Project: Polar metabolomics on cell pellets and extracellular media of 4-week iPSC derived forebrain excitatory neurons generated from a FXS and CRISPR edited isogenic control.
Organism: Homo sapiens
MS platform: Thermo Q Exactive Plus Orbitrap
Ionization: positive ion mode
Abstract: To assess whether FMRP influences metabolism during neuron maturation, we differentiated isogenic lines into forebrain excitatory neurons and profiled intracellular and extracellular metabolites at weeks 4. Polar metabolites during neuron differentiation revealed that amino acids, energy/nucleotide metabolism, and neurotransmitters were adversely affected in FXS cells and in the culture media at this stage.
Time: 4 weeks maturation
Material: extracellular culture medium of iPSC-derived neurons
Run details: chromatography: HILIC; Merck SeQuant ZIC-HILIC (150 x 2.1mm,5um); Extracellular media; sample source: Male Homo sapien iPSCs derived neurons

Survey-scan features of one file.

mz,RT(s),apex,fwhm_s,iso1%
158.154,380,3.1e5,43,-
194.118,380,2.8e5,49,-
320.143,380,2.1e5,13,-
112.100,380,1.6e5,9,-
207.107,380,1.2e5,26,-
368.425,380,9.6e4,36,-
147.169,380,9.4e4,10,-
217.118,380,9.2e4,13,-
81.045,381,6.0e5,21,-
76.095,381,5.1e5,10,-
427.098,381,2.6e5,11,-
105.045,381,2.2e5,7,-
238.086,381,2.1e5,11,-
146.092,381,1.2e5,10,-
169.097,381,1.2e5,36,-
298.161,383,4.4e5,13,-
374.213,383,3.3e5,13,-
174.128,383,2.6e5,40,-
235.080,383,2.4e5,34,-
140.068,383,2.2e5,9,-
97.085,383,2.1e5,9,-
291.085,383,1.9e5,10,-
214.099,383,1.3e5,24,-
298.064,383,1.2e5,24,-
84.064,383,8.4e4,11,-
79.042,384,4.5e5,28,-
221.092,384,3.2e5,19,-
244.079,384,2.4e5,16,-
406.114,384,1.9e5,10,-
105.045,384,1.9e5,6,-
280.169,384,1.7e5,13,-
336.120,384,1.6e5,10,-
354.078,384,1.3e5,10,-
500.296,384,1.3e5,16,-
118.093,386,7.6e5,13,-
314.139,386,3.8e5,11,-
144.102,386,2.9e5,19,-
118.070,386,2.8e5,9,-
90.055,386,1.3e5,13,-
73.088,387,3.5e5,10,-
